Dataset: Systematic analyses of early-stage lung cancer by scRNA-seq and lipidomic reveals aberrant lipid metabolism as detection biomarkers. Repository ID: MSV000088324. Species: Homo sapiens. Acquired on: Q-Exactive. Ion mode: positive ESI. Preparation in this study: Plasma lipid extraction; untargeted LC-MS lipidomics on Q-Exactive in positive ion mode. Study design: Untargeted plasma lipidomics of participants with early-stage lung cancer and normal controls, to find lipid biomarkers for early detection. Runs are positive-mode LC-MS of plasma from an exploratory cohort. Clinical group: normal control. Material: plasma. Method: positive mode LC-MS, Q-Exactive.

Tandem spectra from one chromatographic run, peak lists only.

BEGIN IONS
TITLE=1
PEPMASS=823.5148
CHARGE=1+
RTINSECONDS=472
59.061 100
184.074 48
91.932 42
823.511 16
448.242 5
237.248 4
103.027 4
END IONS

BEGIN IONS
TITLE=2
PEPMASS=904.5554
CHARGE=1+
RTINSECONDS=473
184.074 100
86.097 22
125.000 10
904.564 10
91.928 6
91.934 4
185.078 2
END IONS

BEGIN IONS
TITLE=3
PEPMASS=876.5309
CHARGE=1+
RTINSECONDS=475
184.074 100
86.097 18
876.529 13
125.000 12
185.078 2
END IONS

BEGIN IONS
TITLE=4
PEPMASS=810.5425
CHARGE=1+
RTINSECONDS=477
184.074 100
86.097 16
810.534 11
125.000 7
59.061 3
689.881 2
342.315 2
END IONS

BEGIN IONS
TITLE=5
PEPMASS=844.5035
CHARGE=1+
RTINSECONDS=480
184.074 100
86.097 24
91.932 21
844.507 15
125.000 12
59.061 5
215.876 3
104.107 2
587.991 2
445.994 2
263.813 2
60.082 2
END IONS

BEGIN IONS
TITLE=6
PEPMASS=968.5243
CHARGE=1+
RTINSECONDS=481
184.074 100
86.097 21
125.000 15
91.930 7
185.077 6
104.108 2
END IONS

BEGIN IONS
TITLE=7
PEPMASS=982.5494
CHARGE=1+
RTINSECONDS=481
184.074 100
86.097 23
982.559 14
91.932 14
125.000 12
185.078 3
259.171 2
END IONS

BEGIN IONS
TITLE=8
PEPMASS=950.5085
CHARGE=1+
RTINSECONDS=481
184.074 100
86.097 26
950.507 21
125.000 13
91.934 9
91.928 6
926.532 2
185.077 2
583.718 2
END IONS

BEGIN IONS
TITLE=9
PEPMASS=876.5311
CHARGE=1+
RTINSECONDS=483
184.074 100
86.097 18
876.530 12
125.000 9
185.077 2
END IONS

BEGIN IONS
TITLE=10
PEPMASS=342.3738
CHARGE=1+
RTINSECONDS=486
301.142 100
342.374 49
58.066 26
302.145 21
91.931 5
283.265 5
57.071 4
62.061 4
END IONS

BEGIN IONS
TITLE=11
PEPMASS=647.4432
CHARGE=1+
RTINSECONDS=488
184.074 100
159.056 57
86.097 18
647.440 10
125.000 8
616.418 3
91.933 3
615.405 2
446.288 2
160.059 2
195.769 2
END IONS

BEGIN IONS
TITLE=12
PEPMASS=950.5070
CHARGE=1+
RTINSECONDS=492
184.074 100
86.097 24
950.510 20
125.000 14
91.930 9
185.077 5
198.089 3
648.323 2
253.113 2
323.700 2
429.220 2
411.986 2
91.935 2
241.910 2
END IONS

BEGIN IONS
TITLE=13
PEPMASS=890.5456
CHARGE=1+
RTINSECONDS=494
184.074 100
86.097 18
890.535 12
125.000 11
91.932 4
73.029 3
862.927 3
185.077 3
569.288 3
107.917 2
254.860 2
285.251 2
220.948 2
END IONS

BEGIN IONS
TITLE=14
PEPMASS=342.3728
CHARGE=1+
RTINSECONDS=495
301.142 100
342.374 44
58.066 24
302.145 18
91.932 8
283.262 4
END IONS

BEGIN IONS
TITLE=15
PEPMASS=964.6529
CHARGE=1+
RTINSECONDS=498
259.170 100
184.074 24
203.107 16
260.173 10
86.097 6
91.930 3
259.198 3
188.084 3
125.000 2
END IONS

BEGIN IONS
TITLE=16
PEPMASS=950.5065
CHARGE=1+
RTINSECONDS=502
184.074 100
86.097 27
950.503 23
125.000 14
198.089 7
185.077 4
914.518 3
91.929 3
END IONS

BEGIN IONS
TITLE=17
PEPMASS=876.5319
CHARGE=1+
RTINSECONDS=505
184.074 100
86.097 17
876.529 16
125.000 9
185.077 4
91.928 4
91.934 3
END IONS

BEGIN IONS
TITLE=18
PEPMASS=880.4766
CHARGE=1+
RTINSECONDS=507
184.074 100
86.097 17
125.000 10
880.477 8
185.078 5
END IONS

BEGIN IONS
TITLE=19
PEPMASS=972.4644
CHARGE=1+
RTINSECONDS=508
184.074 100
86.097 20
125.000 13
972.470 13
185.077 6
91.929 4
71.074 2
104.107 2
630.192 2
END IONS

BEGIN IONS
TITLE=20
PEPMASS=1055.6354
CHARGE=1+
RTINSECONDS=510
184.074 100
86.097 25
125.001 18
259.170 12
91.928 10
91.935 5
185.077 3
784.512 3
291.865 3
577.517 2
654.720 2
177.028 2
END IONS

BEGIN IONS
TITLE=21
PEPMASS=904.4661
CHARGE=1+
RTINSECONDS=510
184.074 100
86.097 27
125.000 11
146.982 8
91.931 5
185.077 5
611.461 5
71.074 3
104.108 2
END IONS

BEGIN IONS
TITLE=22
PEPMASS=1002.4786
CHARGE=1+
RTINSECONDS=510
184.074 100
86.097 27
1002.473 23
125.000 15
185.078 8
711.515 3
966.535 2
END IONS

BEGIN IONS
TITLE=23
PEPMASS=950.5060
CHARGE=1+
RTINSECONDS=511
184.074 100
86.097 28
950.507 16
125.000 13
91.932 8
185.078 6
198.090 4
914.522 4
END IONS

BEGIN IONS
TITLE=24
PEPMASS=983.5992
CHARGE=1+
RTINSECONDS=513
184.074 100
86.097 22
983.586 21
125.000 13
259.170 5
185.078 4
897.497 4
104.108 3
END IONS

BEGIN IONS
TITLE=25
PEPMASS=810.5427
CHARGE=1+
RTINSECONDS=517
184.074 100
86.097 20
810.537 11
125.000 10
91.931 8
59.061 3
185.078 3
590.115 2
634.749 2
367.239 2
END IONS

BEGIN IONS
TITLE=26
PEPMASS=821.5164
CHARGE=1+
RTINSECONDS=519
184.074 100
86.097 21
91.933 20
125.000 11
803.502 10
81.071 3
95.086 3
60.082 3
153.967 2
405.282 2
185.077 2
104.107 2
802.523 2
280.011 2
261.237 2
END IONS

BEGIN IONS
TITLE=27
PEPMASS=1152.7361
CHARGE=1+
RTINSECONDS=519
259.170 100
219.102 66
163.039 46
203.107 21
1152.736 17
219.175 16
91.931 13
260.174 7
184.074 5
188.084 5
220.105 4
967.507 4
86.097 3
773.432 3
104.922 2
217.159 2
346.107 2
115.064 2
END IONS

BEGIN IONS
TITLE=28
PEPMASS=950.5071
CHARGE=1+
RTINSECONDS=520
184.074 100
86.097 26
125.000 16
950.502 14
91.932 11
185.077 6
198.089 3
END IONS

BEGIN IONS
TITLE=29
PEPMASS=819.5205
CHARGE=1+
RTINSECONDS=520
184.074 100
86.097 26
91.931 25
801.508 18
125.000 15
802.513 5
104.108 4
59.061 4
73.029 3
742.806 3
208.818 3
60.082 3
383.099 3
156.015 2
211.890 2
END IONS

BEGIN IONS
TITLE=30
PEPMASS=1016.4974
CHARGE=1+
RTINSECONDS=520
184.074 100
86.097 32
1016.496 31
91.931 17
125.000 13
198.090 9
259.170 8
185.077 3
71.074 3
END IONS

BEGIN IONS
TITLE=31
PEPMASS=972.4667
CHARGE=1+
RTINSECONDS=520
184.074 100
86.097 21
972.472 13
125.000 11
185.077 6
98.985 3
198.091 2
91.930 2
END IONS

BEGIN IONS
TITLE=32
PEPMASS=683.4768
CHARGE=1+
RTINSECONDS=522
59.061 100
91.058 25
429.089 22
359.029 22
73.048 17
225.043 11
239.096 9
355.071 9
167.056 9
285.011 7
299.063 7
149.045 7
91.929 2
END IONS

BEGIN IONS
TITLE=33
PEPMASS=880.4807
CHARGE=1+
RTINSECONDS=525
184.074 100
86.097 19
880.482 11
125.000 11
91.929 8
91.935 2
END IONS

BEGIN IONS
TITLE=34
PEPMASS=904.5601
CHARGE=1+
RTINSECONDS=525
184.074 100
86.097 21
125.000 12
904.572 11
185.078 5
91.930 5
END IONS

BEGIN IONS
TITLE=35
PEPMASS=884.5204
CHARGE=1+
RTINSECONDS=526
184.074 100
86.097 25
125.000 12
884.510 11
91.932 7
185.078 7
END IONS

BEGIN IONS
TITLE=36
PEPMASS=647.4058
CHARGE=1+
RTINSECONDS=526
647.404 100
184.073 16
219.224 7
59.061 7
565.879 7
END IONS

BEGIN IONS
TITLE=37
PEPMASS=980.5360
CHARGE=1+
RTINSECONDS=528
184.074 100
86.097 22
125.000 12
980.534 10
944.553 5
533.457 4
185.077 4
198.090 3
91.933 2
98.985 2
END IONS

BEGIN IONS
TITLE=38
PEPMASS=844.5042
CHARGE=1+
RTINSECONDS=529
184.074 100
86.097 24
844.503 13
125.000 12
185.078 4
384.282 4
59.061 3
533.473 3
91.931 3
344.216 3
60.082 3
329.996 3
119.053 3
98.984 3
113.145 3
201.078 3
162.211 3
END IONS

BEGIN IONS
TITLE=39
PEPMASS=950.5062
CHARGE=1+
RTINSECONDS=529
184.074 100
86.097 24
125.000 13
91.933 11
950.510 11
185.078 6
91.927 3
198.090 2
914.521 2
END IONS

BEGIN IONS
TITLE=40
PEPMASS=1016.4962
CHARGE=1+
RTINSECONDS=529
184.074 100
86.097 31
1016.494 31
125.000 15
91.929 10
198.090 8
91.935 4
71.074 3
185.076 2
98.985 2
END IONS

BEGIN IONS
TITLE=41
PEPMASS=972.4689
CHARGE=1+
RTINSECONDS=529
184.074 100
86.097 23
972.457 12
125.000 10
185.078 5
91.931 5
104.108 2
END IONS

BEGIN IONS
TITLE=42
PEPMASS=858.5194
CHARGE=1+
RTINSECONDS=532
184.074 100
86.097 22
413.268 16
858.513 13
469.331 13
125.000 7
822.551 4
590.898 4
91.931 4
758.815 4
483.447 4
666.505 3
499.818 3
261.068 3
172.913 3
308.236 3
132.955 3
71.074 3
END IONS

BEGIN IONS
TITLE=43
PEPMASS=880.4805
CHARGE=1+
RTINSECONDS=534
184.074 100
86.097 18
125.000 12
880.479 9
91.929 4
END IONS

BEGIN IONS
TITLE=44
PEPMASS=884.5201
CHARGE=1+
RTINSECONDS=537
184.074 100
86.097 23
125.000 11
91.931 11
884.521 8
185.077 6
END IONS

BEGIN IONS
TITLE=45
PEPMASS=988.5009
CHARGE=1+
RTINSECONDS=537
184.074 100
86.097 23
988.500 15
125.000 15
91.933 8
953.540 6
185.077 3
91.927 2
END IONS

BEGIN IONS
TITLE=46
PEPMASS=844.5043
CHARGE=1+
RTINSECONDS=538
184.074 100
86.097 18
125.000 11
844.503 9
91.929 7
185.077 4
60.082 2
END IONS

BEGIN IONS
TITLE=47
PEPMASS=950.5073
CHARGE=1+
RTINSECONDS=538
184.074 100
86.097 23
950.507 16
125.000 13
91.934 7
198.090 6
91.928 3
185.078 3
914.515 2
913.507 2
END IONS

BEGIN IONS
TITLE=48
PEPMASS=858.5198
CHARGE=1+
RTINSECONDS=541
184.074 100
86.097 26
858.514 16
91.931 14
413.268 10
125.000 8
469.330 7
616.240 2
60.082 2
390.287 2
100.882 2
END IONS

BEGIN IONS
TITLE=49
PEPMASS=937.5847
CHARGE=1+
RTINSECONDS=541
184.074 100
937.583 52
86.097 27
125.000 13
865.383 3
606.006 3
91.930 3
258.110 3
185.077 3
91.935 3
END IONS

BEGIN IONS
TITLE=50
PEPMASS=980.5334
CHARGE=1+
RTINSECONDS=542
184.074 100
86.097 19
980.534 14
125.000 12
185.078 6
944.547 5
104.108 4
91.934 2
91.928 2
END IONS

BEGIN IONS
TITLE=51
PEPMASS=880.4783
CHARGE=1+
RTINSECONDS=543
184.074 100
86.097 22
125.000 12
880.474 10
185.078 4
423.430 3
439.822 2
539.365 2
374.122 2
65.891 2
END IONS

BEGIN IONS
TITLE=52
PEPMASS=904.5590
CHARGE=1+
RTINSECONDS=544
184.074 100
86.097 24
904.562 13
125.000 11
91.932 11
END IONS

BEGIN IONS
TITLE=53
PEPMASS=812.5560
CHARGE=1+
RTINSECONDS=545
184.074 100
86.097 17
812.561 12
125.000 9
185.077 5
60.082 3
END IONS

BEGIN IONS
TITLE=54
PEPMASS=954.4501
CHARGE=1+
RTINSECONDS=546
184.074 100
954.451 27
86.097 26
125.000 11
185.077 4
91.928 3
198.090 3
91.934 3
918.472 3
104.108 2
392.385 2
98.985 2
END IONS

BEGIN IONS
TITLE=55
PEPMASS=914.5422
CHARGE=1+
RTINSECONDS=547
184.074 100
86.097 19
469.328 11
125.000 11
914.535 4
END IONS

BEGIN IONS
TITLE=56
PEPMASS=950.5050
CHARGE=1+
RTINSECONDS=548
184.074 100
86.097 24
950.505 17
91.932 14
125.000 10
198.090 7
185.077 4
914.531 3
880.632 2
182.122 2
443.873 2
END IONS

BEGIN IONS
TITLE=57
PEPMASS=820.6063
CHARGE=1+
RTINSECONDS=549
184.074 100
86.097 18
125.000 10
788.576 4
756.553 4
168.004 3
91.933 3
324.961 3
104.107 2
673.013 2
543.258 2
215.068 2
END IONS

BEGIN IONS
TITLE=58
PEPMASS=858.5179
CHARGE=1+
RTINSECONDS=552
184.074 100
86.097 27
858.521 17
125.000 12
198.089 10
413.267 6
91.932 6
469.330 5
60.082 4
END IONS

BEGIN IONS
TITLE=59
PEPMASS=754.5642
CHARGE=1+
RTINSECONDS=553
102.128 100
91.932 21
184.074 11
60.082 4
119.086 3
88.113 3
59.061 3
293.047 2
END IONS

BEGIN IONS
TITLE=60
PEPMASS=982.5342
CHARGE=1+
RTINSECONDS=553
184.074 100
86.097 22
125.001 11
982.546 9
259.170 4
185.077 4
91.934 2
198.090 2
104.108 2
91.928 2
71.074 2
END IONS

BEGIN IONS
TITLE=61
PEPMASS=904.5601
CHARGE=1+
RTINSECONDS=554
184.074 100
86.097 16
904.562 13
125.000 10
185.077 2
END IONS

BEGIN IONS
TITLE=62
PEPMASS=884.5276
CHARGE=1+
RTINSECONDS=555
184.074 100
86.097 24
125.000 13
91.931 3
329.794 3
612.681 3
257.807 2
185.077 2
80.906 2
64.009 2
END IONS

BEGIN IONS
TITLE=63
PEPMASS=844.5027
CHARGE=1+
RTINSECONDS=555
184.074 100
86.097 19
844.506 11
125.000 9
185.077 5
60.082 2
END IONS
